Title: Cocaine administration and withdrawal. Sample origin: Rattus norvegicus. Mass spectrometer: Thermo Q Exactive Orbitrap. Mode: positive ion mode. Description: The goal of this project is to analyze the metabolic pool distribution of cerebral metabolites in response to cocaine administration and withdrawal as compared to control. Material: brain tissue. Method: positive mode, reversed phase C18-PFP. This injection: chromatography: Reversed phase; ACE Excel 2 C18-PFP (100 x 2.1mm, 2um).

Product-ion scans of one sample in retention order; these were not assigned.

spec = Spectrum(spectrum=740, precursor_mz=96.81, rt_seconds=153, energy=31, mass_to_charge=[69.05, 55.28, 79.08, 56.18], ab=[100, 90, 39, 21])

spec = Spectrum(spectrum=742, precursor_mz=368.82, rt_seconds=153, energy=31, mass_to_charge=[338.10, 185.15, 339.10, 350.15, 324.20, 327.22, 361.18, 341.23, 351.20, 340.25, 332.45, 231.16, 352.03, 325.45, 323.13, 345.35, 295.20, 328.29], ab=[100, 63, 54, 53, 48, 47, 43, 35, 35, 30, 24, 21, 21, 18, 17, 16, 16, 16])

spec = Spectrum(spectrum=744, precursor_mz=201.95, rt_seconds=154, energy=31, mass_to_charge=[143.16, 184.11, 159.23, 183.04, 185.12, 156.11, 127.14, 128.86, 142.10, 174.28, 155.04, 173.24, 145.39, 160.02, 141.14, 144.10, 125.03, 103.23], ab=[100, 43, 29, 25, 21, 18, 10, 10, 9, 9, 9, 8, 7, 6, 5, 4, 4, 4])

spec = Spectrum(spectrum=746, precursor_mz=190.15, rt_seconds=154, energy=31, mass_to_charge=[171.98, 190.05, 173.08, 144.05, 162.09], ab=[100, 24, 10, 8, 2])

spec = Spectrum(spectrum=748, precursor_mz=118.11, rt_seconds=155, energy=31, mass_to_charge=[72.10, 100.12], ab=[100, 1])

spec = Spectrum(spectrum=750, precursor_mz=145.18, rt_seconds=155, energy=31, mass_to_charge=[85.13, 127.08, 86.10, 103.08, 99.11, 126.17], ab=[100, 40, 6, 5, 2, 1])

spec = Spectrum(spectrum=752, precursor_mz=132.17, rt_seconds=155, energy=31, mass_to_charge=[86.12, 113.10, 114.16], ab=[100, 1, 1])

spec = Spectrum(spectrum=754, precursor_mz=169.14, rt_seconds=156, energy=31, mass_to_charge=[151.12, 150.22, 152.11], ab=[100, 20, 1])

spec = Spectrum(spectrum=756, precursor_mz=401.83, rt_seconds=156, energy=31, mass_to_charge=[384.27, 355.85, 373.21, 383.37, 385.24, 342.29, 393.68, 330.08, 317.36, 341.34, 375.17, 391.80, 202.22, 251.13, 358.28, 360.35, 374.16, 318.37], ab=[100, 77, 68, 67, 57, 50, 38, 31, 30, 30, 24, 24, 24, 23, 23, 23, 22, 22])

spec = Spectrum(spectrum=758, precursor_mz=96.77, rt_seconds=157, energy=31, mass_to_charge=[69.23, 79.06, 55.12, 68.48, 67.29], ab=[100, 99, 50, 17, 9])

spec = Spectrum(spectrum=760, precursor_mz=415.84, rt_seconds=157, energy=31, mass_to_charge=[398.28, 399.14, 397.22, 355.79, 369.15, 404.16, 344.11, 400.32, 385.11, 387.31, 401.44, 388.34, 338.40, 331.05, 370.63, 327.25, 406.25, 403.31], ab=[100, 79, 70, 59, 21, 19, 16, 15, 14, 13, 12, 12, 12, 12, 11, 11, 11, 11])

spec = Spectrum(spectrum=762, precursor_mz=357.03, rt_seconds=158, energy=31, mass_to_charge=[340.09], ab=[100])

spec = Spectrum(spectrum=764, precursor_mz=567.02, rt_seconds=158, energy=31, mass_to_charge=[511.63, 515.84, 205.02, 558.07, 333.13, 511.02, 177.13, 558.74, 549.20, 484.16, 506.82, 334.20, 553.71, 516.69, 552.76, 514.27], ab=[100, 18, 9, 9, 7, 7, 6, 3, 2, 2, 2, 2, 2, 1, 1, 1])

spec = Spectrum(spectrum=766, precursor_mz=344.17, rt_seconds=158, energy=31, mass_to_charge=[327.20], ab=[100])

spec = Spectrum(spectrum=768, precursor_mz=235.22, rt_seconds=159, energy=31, mass_to_charge=[86.12, 87.12], ab=[100, 4])

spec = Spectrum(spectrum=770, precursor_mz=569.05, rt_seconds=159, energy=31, mass_to_charge=[223.13, 557.14, 536.01, 510.77, 224.10, 516.69, 447.19, 511.46, 546.25, 530.00, 512.20, 545.53, 517.45, 405.31, 555.99, 548.92, 548.25, 547.41], ab=[100, 25, 14, 13, 11, 10, 8, 8, 4, 4, 3, 3, 3, 3, 2, 2, 2, 2])

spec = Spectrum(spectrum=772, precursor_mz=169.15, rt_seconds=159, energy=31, mass_to_charge=[151.13, 150.18, 152.17], ab=[100, 36, 3])

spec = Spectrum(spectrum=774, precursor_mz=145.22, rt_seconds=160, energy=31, mass_to_charge=[85.10, 127.03, 86.09, 103.09, 99.13], ab=[100, 46, 7, 5, 2])

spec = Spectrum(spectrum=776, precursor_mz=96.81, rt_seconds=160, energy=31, mass_to_charge=[69.14, 79.10, 55.20, 67.02, 57.18], ab=[100, 58, 55, 8, 4])

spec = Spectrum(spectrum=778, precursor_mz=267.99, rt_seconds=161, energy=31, mass_to_charge=[251.10, 249.11, 250.09, 239.11, 238.07, 240.00, 182.14, 211.21, 124.17, 235.12, 210.57, 222.20, 224.03, 236.35, 223.07, 151.10, 259.17, 258.19], ab=[100, 45, 39, 34, 23, 23, 19, 19, 17, 17, 17, 16, 15, 14, 13, 13, 12, 11])

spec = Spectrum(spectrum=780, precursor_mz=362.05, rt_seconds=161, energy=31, mass_to_charge=[344.14], ab=[100])

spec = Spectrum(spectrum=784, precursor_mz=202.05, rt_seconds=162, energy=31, mass_to_charge=[156.05, 155.11, 185.02, 154.14, 157.15, 184.01], ab=[100, 27, 10, 6, 5, 3])

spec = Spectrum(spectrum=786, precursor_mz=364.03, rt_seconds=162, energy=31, mass_to_charge=[346.12, 345.17], ab=[100, 57])

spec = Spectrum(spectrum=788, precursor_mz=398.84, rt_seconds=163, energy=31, mass_to_charge=[380.11, 200.14, 352.11, 353.21, 366.36, 199.31, 343.38, 381.32, 268.68, 354.17, 371.36, 297.35, 338.83, 269.47, 355.39, 264.51, 341.34, 370.54], ab=[100, 62, 44, 37, 30, 30, 28, 25, 22, 21, 17, 15, 14, 14, 14, 14, 13, 13])

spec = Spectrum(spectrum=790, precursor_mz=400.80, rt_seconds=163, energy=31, mass_to_charge=[200.00, 202.13, 201.05, 154.06, 156.12, 383.23, 382.25, 155.17, 343.40, 384.20, 341.33, 368.09, 183.04, 357.26, 286.12], ab=[100, 51, 38, 10, 5, 3, 3, 3, 2, 2, 1, 1, 1, 1, 1])

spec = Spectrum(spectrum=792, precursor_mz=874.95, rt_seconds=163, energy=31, mass_to_charge=[823.03, 862.85, 823.80, 836.32, 793.36, 863.65, 830.50, 829.26, 853.25, 663.84, 837.05, 720.82, 817.31, 794.12, 674.26, 691.36, 563.16, 664.68], ab=[100, 83, 54, 50, 43, 40, 39, 38, 37, 32, 31, 31, 29, 26, 22, 22, 20, 18])

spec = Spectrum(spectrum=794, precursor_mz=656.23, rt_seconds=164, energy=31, mass_to_charge=[644.89, 595.48, 644.24, 643.28, 623.24, 630.43, 591.11, 563.10, 647.43, 636.83, 627.64, 416.24, 500.28, 245.12, 638.27, 546.22, 569.80, 319.21], ab=[100, 24, 10, 9, 9, 8, 7, 7, 6, 5, 4, 4, 4, 3, 3, 3, 3, 3])

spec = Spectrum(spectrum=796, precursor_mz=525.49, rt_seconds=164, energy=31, mass_to_charge=[483.91, 511.63, 514.85, 245.11, 515.90, 217.11, 510.90, 476.56, 427.29, 484.78, 416.17, 359.13, 319.24, 495.25, 181.13, 156.15, 512.68, 473.28], ab=[100, 67, 40, 21, 16, 12, 9, 9, 8, 8, 7, 6, 5, 4, 4, 3, 3, 3])

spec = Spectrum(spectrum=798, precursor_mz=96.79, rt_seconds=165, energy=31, mass_to_charge=[69.14, 79.18, 55.18, 97.10, 68.22], ab=[100, 88, 52, 6, 5])

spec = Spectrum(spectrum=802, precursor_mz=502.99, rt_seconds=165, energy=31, mass_to_charge=[451.86, 447.48, 205.03, 177.09, 333.24, 494.15, 483.80, 206.04, 449.12, 178.13, 334.26, 488.48, 484.79, 446.80, 453.46, 225.20, 460.90, 442.69], ab=[100, 99, 32, 25, 17, 12, 6, 5, 5, 3, 3, 2, 2, 2, 2, 2, 2, 2])
